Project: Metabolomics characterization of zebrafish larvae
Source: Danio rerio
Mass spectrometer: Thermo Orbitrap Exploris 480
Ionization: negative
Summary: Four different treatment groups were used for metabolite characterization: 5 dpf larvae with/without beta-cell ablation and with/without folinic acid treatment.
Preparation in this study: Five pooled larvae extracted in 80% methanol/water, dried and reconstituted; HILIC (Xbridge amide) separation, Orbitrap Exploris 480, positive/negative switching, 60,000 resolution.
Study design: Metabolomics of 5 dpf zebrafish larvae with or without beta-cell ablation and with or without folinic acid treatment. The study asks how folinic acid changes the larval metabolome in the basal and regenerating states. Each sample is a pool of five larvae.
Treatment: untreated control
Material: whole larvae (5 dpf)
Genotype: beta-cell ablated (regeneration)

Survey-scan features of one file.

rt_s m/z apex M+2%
135 399.007 1.5e5 -
135 621.401 1.4e5 -
135 309.041 1.2e5 -
135 194.046 1.2e5 -
135 253.181 1.1e5 -
135 209.097 1.1e5 -
135 394.227 1.1e5 -
135 297.207 1.1e5 -
135 251.165 1.0e5 -
135 164.035 1.0e5 -
135 599.287 9.6e4 -
135 263.165 9.5e4 -
135 386.177 9.4e4 -
135 285.126 8.9e4 -
135 390.240 8.6e4 -
135 443.265 8.4e4 -
135 288.055 8.4e4 -
135 237.150 8.0e4 -
135 416.138 7.6e4 -
135 181.025 6.7e4 -
135 242.221 6.6e4 -
135 263.129 6.0e4 -
135 308.195 5.6e4 -
135 341.197 5.5e4 -
135 356.171 5.1e5 -
135 221.082 1.7e5 -
135 132.823 7.8e4 -
135 94.013 7.6e4 -
135 235.170 7.4e4 -
135 327.219 7.2e4 -
135 305.125 6.8e4 -
135 261.150 5.8e4 -
135 244.986 5.4e4 -
136 323.186 5.1e5 -
136 315.197 4.2e5 -
136 293.049 2.5e5 -
136 297.171 2.1e5 -
136 115.004 2.0e5 -
136 132.827 1.6e5 -
136 129.019 1.4e5 -
136 247.134 1.2e5 -
136 371.066 1.0e5 -
136 324.181 9.2e4 -
136 142.957 7.2e4 -
136 311.150 6.8e4 -
136 543.263 6.2e4 -
137 283.192 5.3e5 -
137 388.180 4.5e5 -
137 158.061 4.4e5 -
137 290.050 3.7e5 -
137 297.047 3.5e5 16
137 279.160 3.5e5 -
137 165.041 3.3e5 -
137 211.134 2.9e5 -
137 120.032 2.9e5 -
137 269.176 2.9e5 -
137 234.081 2.8e5 -
137 193.087 2.5e5 -
137 216.562 2.1e5 -
137 240.059 2.1e5 -
137 616.276 2.1e5 -
137 241.057 1.7e5 -
137 369.192 1.4e5 -
137 177.092 1.2e5 -
137 195.103 1.2e5 -
137 224.028 1.1e5 -
137 372.166 1.1e5 -
137 267.071 9.7e4 -
137 668.401 9.6e4 -
137 234.158 7.5e4 -
137 352.177 7.5e4 -
137 623.416 7.0e4 -
137 179.108 6.9e4 -
137 167.108 6.1e4 -
137 225.025 6.0e4 -
137 289.181 5.9e4 -
137 235.134 5.5e4 -
138 239.092 5.5e5 -
138 183.103 5.4e5 -
138 211.098 3.2e5 -
138 241.108 2.0e5 -
138 307.192 1.8e5 -
138 317.212 1.8e5 -
138 530.287 1.7e5 -
138 162.914 1.2e5 -
138 179.071 1.1e5 -
138 199.018 1.1e5 -
138 153.128 1.1e5 -
138 151.113 9.2e4 -
138 257.212 9.0e4 -
138 213.092 9.0e4 -
138 266.070 8.3e4 -
138 404.237 7.1e4 -
138 480.245 6.0e4 -
138 146.035 5.7e4 -
138 292.123 5.4e5 -
138 283.109 5.1e5 -
138 227.165 3.3e5 -
138 110.976 3.1e5 -
138 146.966 3.1e5 -
